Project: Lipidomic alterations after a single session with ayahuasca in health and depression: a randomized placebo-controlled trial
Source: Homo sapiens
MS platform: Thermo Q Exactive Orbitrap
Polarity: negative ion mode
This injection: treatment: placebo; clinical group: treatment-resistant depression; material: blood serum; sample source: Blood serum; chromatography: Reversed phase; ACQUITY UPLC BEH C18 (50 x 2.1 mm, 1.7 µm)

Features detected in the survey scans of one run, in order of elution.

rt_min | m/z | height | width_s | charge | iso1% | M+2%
10.61 | 301.1659 | 2.3e5 | 5 | - | - | -
10.61 | 333.1557 | 1.9e5 | 4 | - | - | -
10.62 | 510.9183 | 3.8e5 | 44 | - | - | -
10.62 | 667.3161 | 3.5e5 | 19 | - | - | -
10.62 | 396.9829 | 3.5e5 | 49 | - | - | -
10.62 | 693.3386 | 3.4e5 | 24 | - | - | -
10.62 | 373.0107 | 3.1e5 | 11 | - | - | -
10.62 | 318.0368 | 2.9e5 | 8 | - | - | -
10.62 | 453.2983 | 2.9e5 | 5 | - | - | -
10.62 | 592.9217 | 2.8e5 | 12 | - | - | -
10.62 | 469.3114 | 2.8e5 | 25 | - | - | -
10.62 | 612.3672 | 2.4e5 | 8 | - | - | -
10.62 | 445.2660 | 2.1e5 | 7 | - | - | -
10.62 | 415.8875 | 2.1e5 | 6 | - | - | -
10.63 | 868.6073 | 3.8e5 | 16 | - | - | -
10.63 | 711.3040 | 3.1e5 | 37 | - | - | -
10.63 | 306.0267 | 2.8e5 | 25 | - | - | -
10.63 | 563.2763 | 2.7e5 | 11 | - | - | -
10.63 | 433.2084 | 2.7e5 | 13 | - | - | -
10.63 | 350.9477 | 2.3e5 | 16 | - | - | -
10.64 | 252.9788 | 2.6e5 | 23 | - | - | -
10.64 | 675.5204 | 2.5e5 | 4 | - | - | -
10.64 | 334.9385 | 2.5e5 | 39 | - | - | -
10.65 | 545.4575 | 3.3e5 | 5 | - | - | -
10.65 | 492.9623 | 3.1e5 | 31 | - | - | -
10.65 | 582.4383 | 2.9e5 | 4 | - | - | -
10.65 | 561.3265 | 2.4e5 | 3 | - | - | -
10.65 | 766.2878 | 1.9e5 | 4 | - | - | -
10.67 | 203.0298 | 3.0e5 | 15 | - | - | -
10.67 | 769.3672 | 2.9e5 | 11 | - | - | -
10.67 | 761.7028 | 2.3e5 | 7 | - | - | -
10.67 | 257.0520 | 2.0e5 | 10 | - | - | -
10.68 | 204.0000 | 2.4e5 | 8 | - | - | -
10.68 | 727.2822 | 2.4e5 | 7 | - | - | -
10.68 | 264.1608 | 2.4e5 | 6 | - | - | -
10.68 | 813.3358 | 2.4e5 | 4 | - | - | -
10.68 | 621.0020 | 2.4e5 | 7 | - | - | -
10.68 | 253.2174 | 2.0e5 | 6 | - | - | -
10.69 | 494.8993 | 4.3e5 | 43 | - | - | -
10.69 | 725.2851 | 4.0e5 | 17 | - | - | -
10.69 | 567.3781 | 3.9e5 | 17 | - | - | -
10.69 | 472.9173 | 3.6e5 | 43 | - | - | -
10.69 | 202.0296 | 3.5e5 | 11 | - | - | -
10.69 | 447.3335 | 2.5e5 | 9 | - | - | -
10.70 | 670.5747 | 3.3e5 | 21 | - | - | -
10.70 | 457.9991 | 3.1e5 | 55 | - | - | -
10.70 | 897.3469 | 2.8e5 | 7 | - | - | -
10.70 | 101.0609 | 2.5e5 | 6 | - | - | -
10.70 | 285.2711 | 2.3e5 | 14 | - | - | -
10.70 | 660.3457 | 2.2e5 | 6 | - | - | -
10.70 | 510.3545 | 2.2e5 | 6 | - | - | -
10.70 | 675.3483 | 2.2e5 | 3 | - | - | -
10.70 | 287.9116 | 2.0e5 | 6 | - | - | -
10.71 | 428.9152 | 3.7e5 | 47 | - | - | -
10.71 | 140.9724 | 2.5e5 | 70 | - | - | -
10.71 | 150.0019 | 2.1e5 | 11 | - | - | -
10.73 | 334.9928 | 3.4e5 | 43 | - | - | -
10.73 | 643.5550 | 3.3e5 | 26 | - | - | -
10.73 | 437.0260 | 2.6e5 | 11 | - | - | -
10.73 | 703.6607 | 2.6e5 | 4 | - | - | -
10.74 | 705.6762 | 4.0e5 | 10 | 1 | 60 | -
10.74 | 328.9591 | 3.6e5 | 50 | - | - | -
10.74 | 484.3131 | 2.7e5 | 25 | - | - | -
10.74 | 283.1918 | 2.3e5 | 8 | - | - | -
10.74 | 415.1974 | 2.3e5 | 9 | - | - | -
10.74 | 391.3159 | 2.1e5 | 6 | - | - | -
10.74 | 441.0183 | 1.7e5 | 6 | - | - | -
10.75 | 394.9796 | 4.4e5 | 69 | - | - | -
10.75 | 651.5207 | 3.2e5 | 4 | - | - | -
10.75 | 715.3953 | 2.9e5 | 9 | - | - | -
10.75 | 216.0045 | 2.8e5 | 14 | - | - | -
10.75 | 156.9985 | 1.9e5 | 7 | - | - | -
10.76 | 449.0980 | 2.6e5 | 9 | - | - | -
10.76 | 125.0431 | 2.5e5 | 24 | - | - | -
10.76 | 438.9672 | 2.3e5 | 13 | - | - | -
10.76 | 876.3023 | 2.2e5 | 7 | - | - | -
10.76 | 371.2078 | 2.1e5 | 8 | - | - | -
10.77 | 141.0229 | 4.2e5 | 7 | - | - | -
10.77 | 413.2213 | 2.4e5 | 6 | - | - | -
10.77 | 845.3092 | 1.8e5 | 5 | - | - | -
10.78 | 301.1658 | 2.3e5 | 11 | - | - | -
10.80 | 551.3629 | 4.1e5 | 36 | - | - | -
10.80 | 355.0107 | 3.8e5 | 62 | - | - | -
10.80 | 396.3930 | 2.7e5 | 8 | - | - | -
10.80 | 813.3362 | 2.4e5 | 6 | - | - | -
10.80 | 469.3118 | 2.2e5 | 6 | - | - | -
10.80 | 377.9666 | 1.7e5 | 6 | - | - | -
10.81 | 306.0267 | 4.3e5 | 6 | - | - | -
10.81 | 141.0225 | 4.1e5 | 39 | - | - | -
10.81 | 483.0013 | 2.7e5 | 12 | - | - | -
10.81 | 216.9179 | 2.6e5 | 66 | - | - | -
10.82 | 535.3857 | 2.6e5 | 4 | - | - | -
10.82 | 407.2829 | 2.3e5 | 10 | - | - | -
10.82 | 225.1136 | 1.7e5 | 5 | - | - | -
10.83 | 297.0082 | 4.2e5 | 29 | - | - | -
10.83 | 362.9820 | 4.0e5 | 47 | - | - | -
10.83 | 503.2865 | 2.6e5 | 6 | - | - | -
10.83 | 897.3464 | 2.5e5 | 5 | - | - | -
10.83 | 156.9442 | 1.9e5 | 4 | - | - | -
10.83 | 389.2905 | 1.6e5 | 6 | - | - | -
